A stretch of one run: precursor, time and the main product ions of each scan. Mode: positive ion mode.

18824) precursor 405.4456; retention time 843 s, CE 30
57.0700[704]
69.0701[411]
71.0854[878]
83.0854[575]
97.1010[999]
111.1165[822]
129.0627[349]

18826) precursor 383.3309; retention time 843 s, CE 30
52.4636[259]
91.4239[218]
121.6974[247]
383.3303[999]

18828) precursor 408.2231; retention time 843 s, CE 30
109.0613[933]
153.9768[860]
306.8389[924]
351.0289[999]

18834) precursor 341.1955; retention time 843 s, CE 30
54.7216[826]
65.6651[999]
109.6951[895]
137.0959[899]
141.4063[949]
143.6185[906]

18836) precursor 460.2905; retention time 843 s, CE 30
52.6101[435]
103.5267[453]
112.6519[465]
159.0654[999]
162.4420[442]
383.3158[531]

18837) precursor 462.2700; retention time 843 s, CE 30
60.7387[832]
87.1887[859]
90.1367[964]
102.1275[999]
113.5357[879]
146.7612[767]
153.6404[865]

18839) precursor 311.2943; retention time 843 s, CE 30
78.7741[750]
120.0233[951]
125.5544[926]
196.2146[999]

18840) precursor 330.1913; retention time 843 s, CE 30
62.8966[987]
81.4843[940]
191.8953[945]
310.3733[999]

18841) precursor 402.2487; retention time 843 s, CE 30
59.1348[999]
62.6559[861]
90.5915[935]
118.8220[995]
206.1829[890]

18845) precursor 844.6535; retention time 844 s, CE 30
184.0732[999]
786.6016[99]

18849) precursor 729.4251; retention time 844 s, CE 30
263.0610[83]
306.6776[88]
427.2501[999]
428.2583[105]
490.7384[83]
708.4633[92]

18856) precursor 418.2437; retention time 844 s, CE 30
101.4671[751]
107.5311[999]
163.1276[796]
281.2604[842]
370.5319[755]

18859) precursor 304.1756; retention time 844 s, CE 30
58.4357[806]
68.6145[918]
90.8983[999]
226.4500[849]

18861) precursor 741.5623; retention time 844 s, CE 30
84.9231[585]
85.1020[617]
120.9661[897]
164.0091[999]
347.8312[585]
504.4863[506]
600.5065[778]

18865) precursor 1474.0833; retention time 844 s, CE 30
184.0732[999]
577.5189[538]
615.5385[696]
810.4017[311]

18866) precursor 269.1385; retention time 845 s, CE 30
50.9791[893]
78.3313[999]
149.5511[947]

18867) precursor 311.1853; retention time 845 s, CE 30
79.8808[885]
110.0166[865]
246.2382[894]
246.9351[999]

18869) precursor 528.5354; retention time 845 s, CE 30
74.5492[874]
77.7329[999]
97.7827[838]
109.2822[751]
276.5414[843]
428.8892[878]

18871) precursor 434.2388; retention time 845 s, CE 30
59.0601[999]
102.5989[784]
104.5589[796]
114.1294[859]
307.0518[867]

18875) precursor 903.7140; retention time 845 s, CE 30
184.0733[999]
300.0135[40]
301.0122[50]
323.1751[32]
490.3288[67]
518.3615[99]
674.2023[38]
675.6094[37]
750.1777[37]
757.0697[46]
786.6041[62]

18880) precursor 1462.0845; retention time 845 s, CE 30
156.9693[50]
265.2531[109]
339.9466[64]
577.5190[819]
578.5194[88]
603.5341[999]
603.6500[100]
604.5305[70]
791.0949[50]
972.8416[54]

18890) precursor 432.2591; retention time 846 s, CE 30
56.0770[608]
88.1120[999]

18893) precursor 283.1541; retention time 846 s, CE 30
56.9571[960]
63.0673[998]
95.0854[955]
215.2006[999]

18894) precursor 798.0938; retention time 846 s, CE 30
86.0961[117]
95.0854[47]
146.9816[434]
170.0583[60]
184.0732[999]
518.3581[32]
592.5369[82]
603.5347[40]
614.5209[159]
615.5266[35]
625.5207[58]
629.5496[275]
738.5111[98]
749.5076[47]

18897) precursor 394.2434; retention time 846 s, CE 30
76.1173[798]
107.1875[999]
120.6815[914]
248.0982[909]

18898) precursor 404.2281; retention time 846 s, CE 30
208.9135[999]
218.2444[851]
302.2976[836]
316.0075[830]

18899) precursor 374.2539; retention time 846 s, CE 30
95.0412[948]
133.9210[981]
159.8537[999]
235.1564[920]

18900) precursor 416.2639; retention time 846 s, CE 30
125.0488[850]
133.3907[809]
162.3545[676]
205.6374[769]
241.3470[999]
248.8294[715]
326.2078[710]

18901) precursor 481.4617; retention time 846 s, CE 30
83.0852[616]
89.0597[999]
95.0851[821]
133.0861[772]
340.7537[742]

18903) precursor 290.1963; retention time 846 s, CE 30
91.0354[459]
163.1016[429]
169.0861[999]
227.1289[559]

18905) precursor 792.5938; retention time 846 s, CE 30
86.0965[93]
146.9823[244]
153.9409[96]
184.0733[999]
290.7170[92]
325.1774[93]

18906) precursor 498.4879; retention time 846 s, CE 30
53.3463[885]
66.4288[999]
71.6604[871]
181.0823[827]

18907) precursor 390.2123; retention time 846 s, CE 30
88.1128[149]
149.0231[999]
278.8004[122]
319.3322[119]

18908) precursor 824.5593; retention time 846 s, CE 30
162.9553[20]
184.0732[999]

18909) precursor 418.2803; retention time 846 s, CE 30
51.0078[846]
52.5101[766]
68.0657[844]
83.6187[835]
89.5854[780]
196.2236[757]
199.4836[818]
202.4663[830]
278.5648[999]

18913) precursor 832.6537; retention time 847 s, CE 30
184.0731[999]
228.0865[21]
337.3288[24]
481.9258[23]
774.5996[68]

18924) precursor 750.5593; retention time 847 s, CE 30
88.1119[999]
359.2570[20]

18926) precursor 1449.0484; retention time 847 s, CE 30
184.0731[999]
229.1685[29]
256.2607[26]
281.1918[23]
449.2276[25]
775.5599[29]
786.6015[67]
1066.1202[29]

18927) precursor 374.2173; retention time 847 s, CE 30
67.0421[899]
93.1640[999]

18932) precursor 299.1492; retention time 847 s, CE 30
73.0169[894]
77.0325[821]
133.1638[877]
266.8117[999]

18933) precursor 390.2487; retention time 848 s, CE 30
71.0857[118]
102.2628[119]
149.0232[999]
152.3992[137]

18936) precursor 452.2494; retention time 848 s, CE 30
57.0803[633]
89.0593[999]
101.8672[676]
133.0859[608]
159.9308[587]

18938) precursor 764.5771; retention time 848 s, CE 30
102.1276[999]

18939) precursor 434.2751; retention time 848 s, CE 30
60.0810[803]
70.1023[886]
114.9712[944]
142.0052[935]
209.0551[999]
376.2287[904]

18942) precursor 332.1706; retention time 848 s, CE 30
53.4653[805]
55.7969[794]
81.5787[742]
90.2340[757]
98.6478[999]
100.5756[812]
119.6157[863]
160.6663[949]
171.0492[746]
200.1007[715]

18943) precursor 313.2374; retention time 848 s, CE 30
60.0709[706]
66.2862[743]
100.8187[773]
109.2684[999]
135.1690[770]
147.3977[781]
172.4914[688]

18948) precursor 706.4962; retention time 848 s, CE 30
439.2029[141]
495.2656[999]
496.2685[80]
551.3282[988]
552.3306[102]
565.5180[164]
607.3908[767]
608.3936[99]
663.4533[324]
664.4563[38]

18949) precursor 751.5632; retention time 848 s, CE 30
88.1120[999]
89.1152[108]

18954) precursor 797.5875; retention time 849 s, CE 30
86.0962[221]
134.1170[49]
146.9815[799]
184.0733[999]
230.0264[49]
264.2624[49]
355.1198[49]
591.5327[59]
592.5366[162]
613.5198[105]
614.5226[467]
629.5519[132]
738.5228[233]
797.5894[172]

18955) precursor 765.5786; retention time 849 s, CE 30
102.1276[999]
103.1310[142]

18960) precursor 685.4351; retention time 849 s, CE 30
76.1597[57]
685.4351[999]

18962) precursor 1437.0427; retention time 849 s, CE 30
184.0732[999]
201.0286[59]
408.7632[75]
577.5223[145]
578.5198[124]

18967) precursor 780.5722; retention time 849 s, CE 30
86.0962[35]
118.1224[999]
184.0734[64]
639.5343[37]

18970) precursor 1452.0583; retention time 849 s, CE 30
181.1020[56]
184.0734[999]
185.0768[91]
227.0517[51]
327.2423[64]
335.2588[102]

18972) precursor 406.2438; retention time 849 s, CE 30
87.4954[999]
208.6675[916]
210.1671[892]
212.8402[925]
305.3869[994]
347.6738[887]

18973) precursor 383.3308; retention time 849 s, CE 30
60.2081[170]
66.0645[191]
81.2646[161]
96.7567[161]
361.4444[192]
383.3304[999]

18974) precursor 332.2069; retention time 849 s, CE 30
88.0187[999]
89.0432[843]
116.0119[900]
150.9848[929]
239.3016[983]
295.9942[975]

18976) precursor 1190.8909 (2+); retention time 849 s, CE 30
184.0734[999]
262.8557[596]
304.3161[688]
469.9369[719]
512.1525[805]
691.0527[709]
2266.9431[711]
2328.6570[755]

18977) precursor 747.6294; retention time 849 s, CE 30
86.0963[63]
95.0852[42]
156.8228[34]
184.0731[999]
185.0771[122]
255.7794[34]
604.5445[62]
605.5408[45]
606.5502[167]

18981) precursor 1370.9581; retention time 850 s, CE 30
439.2052[47]
495.2658[563]
496.2707[41]
551.3286[848]
552.3318[67]
607.3912[999]
608.3939[87]
663.4538[886]
664.4563[83]
708.5078[22]

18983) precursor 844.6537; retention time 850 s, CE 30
99.1098[59]
184.0731[999]
185.0095[61]
306.8585[60]
786.5948[86]

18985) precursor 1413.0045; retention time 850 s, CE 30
157.0693[827]
168.4818[656]
306.6720[687]
900.2764[999]

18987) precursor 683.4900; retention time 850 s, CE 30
87.8953[63]
100.0006[62]
440.2041[114]
441.2099[179]
442.2122[110]
496.2696[431]
497.2719[999]
498.2749[597]
552.3333[148]
553.3339[768]
554.3384[982]
609.4010[387]
610.3995[886]
666.4654[460]

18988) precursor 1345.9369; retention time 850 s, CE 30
495.2657[534]
496.2691[763]
497.2719[381]
551.3283[548]
552.3317[949]
553.3350[579]
607.3912[492]
608.3943[999]
609.3978[729]
610.4005[199]
663.4532[303]
664.4576[734]
665.4604[599]
666.4630[176]

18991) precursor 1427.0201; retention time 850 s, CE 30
205.1871[896]
245.0589[895]
858.2617[999]
951.0009[877]

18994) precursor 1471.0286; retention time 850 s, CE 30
184.0733[227]
335.2589[368]
356.1097[173]
603.5327[999]
604.5403[366]
625.5230[396]
749.5097[478]
808.5861[336]
1155.2290[156]

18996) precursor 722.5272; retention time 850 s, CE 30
223.1189[41]
319.1825[39]
439.2024[96]
495.2652[979]
496.2694[60]
551.3276[999]
552.3325[46]
607.3913[750]
608.3954[63]
663.4550[365]

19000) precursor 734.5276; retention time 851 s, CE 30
80.0671[155]
184.0737[755]
327.0042[171]
469.0511[166]
542.7733[159]
605.5494[999]

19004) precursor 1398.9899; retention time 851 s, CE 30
171.2039[973]
278.0819[880]
283.0399[874]
416.2834[974]
506.3134[926]
567.4721[890]
1182.4922[899]
1292.4507[999]

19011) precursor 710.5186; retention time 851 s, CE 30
440.2069[140]
441.2148[163]
496.2664[523]
497.2725[999]
498.2737[614]
552.3297[296]
553.3346[955]
554.3373[956]
608.3945[102]
609.3967[664]
609.4938[59]
610.4005[893]
665.4527[110]
666.4650[439]

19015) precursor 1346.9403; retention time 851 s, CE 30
495.2657[157]
496.2692[280]
497.2721[214]
551.3282[170]
552.3317[313]
553.3350[304]
554.3373[128]
608.3944[317]
609.3971[349]
610.4000[189]
664.4584[197]
665.4597[286]
666.4615[179]
685.4351[999]

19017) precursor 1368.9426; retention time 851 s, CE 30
203.8979[62]
495.2648[695]
551.3291[835]
552.3286[103]
565.5179[727]
607.3925[999]
608.3970[77]
663.4504[909]
972.4271[65]

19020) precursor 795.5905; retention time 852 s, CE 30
86.0964[41]
131.1182[50]
132.1381[999]
133.1415[156]
184.0730[197]
367.3212[29]
368.3221[21]
613.5243[32]
653.5527[22]
654.5547[68]

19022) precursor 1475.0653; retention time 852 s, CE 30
184.0735[999]
196.1407[152]
207.1023[151]
211.8686[162]
240.7971[163]
565.5067[169]
577.5269[185]
1283.8000[149]

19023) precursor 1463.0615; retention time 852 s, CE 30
184.0733[999]
195.9173[59]
349.1348[59]
474.3140[55]
556.4286[53]
577.5190[65]
578.5243[86]
800.6183[101]

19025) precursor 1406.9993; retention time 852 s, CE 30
603.5342[999]
604.5363[45]
1241.9312[35]

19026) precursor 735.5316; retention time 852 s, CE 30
159.1018[565]
184.0734[999]
344.7542[642]
551.3235[694]
563.6011[527]
606.5477[694]
607.3925[602]
667.1500[582]

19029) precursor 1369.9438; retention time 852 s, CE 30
439.2014[73]
495.2655[641]
496.2691[57]
551.3285[984]
552.3307[64]
565.5193[79]
566.5217[68]
607.3909[999]
608.3922[70]
663.3074[29]
663.4537[937]
664.4621[66]

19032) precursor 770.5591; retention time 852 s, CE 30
81.0697[27]
85.1009[22]
86.0963[23]
91.0539[24]
95.0854[42]
119.0854[23]
124.9999[24]
184.0732[999]
341.3050[82]
342.3084[111]
343.3103[51]
627.5364[20]
628.5389[66]
629.5413[262]

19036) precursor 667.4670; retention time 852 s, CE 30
386.1506[48]
440.2073[100]
441.2091[253]
442.2112[243]
443.2160[89]
496.2695[209]
497.2726[690]
498.2752[999]
499.2776[481]
553.3358[218]
554.3369[580]
555.3401[391]
610.3998[230]
611.4027[251]

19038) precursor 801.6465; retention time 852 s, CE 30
86.0963[33]
184.0734[999]
185.0766[114]

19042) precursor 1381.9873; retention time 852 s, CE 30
160.8552[110]
461.7448[112]
469.3058[108]
520.5007[145]
577.5195[999]
578.5221[587]
639.0099[112]
800.7112[109]

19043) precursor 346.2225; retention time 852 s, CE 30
51.7381[862]
53.6689[984]
185.3809[919]
214.1116[999]

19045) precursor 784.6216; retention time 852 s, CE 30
118.1235[24]
150.0468[20]
184.0732[999]
185.0760[22]
250.2534[22]
658.7133[20]

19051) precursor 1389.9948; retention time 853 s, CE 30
169.8742[82]
307.3025[81]
335.2582[999]
336.2630[293]
392.2919[175]
393.2944[126]
458.9153[81]
514.7311[79]
585.5239[121]
855.2713[78]

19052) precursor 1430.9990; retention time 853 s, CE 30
171.1173[44]
203.1800[107]
260.8531[47]
330.2769[53]
341.3046[499]
342.2377[41]
342.3091[186]
537.1641[44]
627.5347[999]
628.5377[899]
629.5405[61]
946.7075[43]

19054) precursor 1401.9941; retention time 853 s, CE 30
215.2971[897]
862.3884[999]

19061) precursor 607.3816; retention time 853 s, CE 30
383.1403[97]
439.2027[381]
495.2650[999]
496.2688[49]
551.3278[282]
607.3903[39]

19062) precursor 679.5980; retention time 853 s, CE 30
439.2031[151]
495.2656[989]
551.3282[999]
607.3908[743]
663.4535[293]

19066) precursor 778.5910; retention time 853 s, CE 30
86.0962[33]
116.1432[170]
124.9999[28]
184.0731[999]
185.0766[261]
186.0776[137]

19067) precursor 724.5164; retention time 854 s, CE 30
97.0929[289]
119.9296[290]
277.2211[264]
309.9529[250]
495.2659[344]
496.2694[840]
551.3278[345]
552.3337[999]
553.3343[428]
607.3931[433]
608.3911[380]
609.3962[500]
664.4561[319]
665.4595[304]

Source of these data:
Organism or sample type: Caenorhabditis elegans
MS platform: Thermo Orbitrap ID-X Tribrid
This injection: method: positive mode lipidomics, C18; genotype: wild type; material: whole worms (day 1 adults); time: day 1 adult; medium: NGM plates with OP50, 51 mM NaCl; sample source: C.Elegans tissue
Title: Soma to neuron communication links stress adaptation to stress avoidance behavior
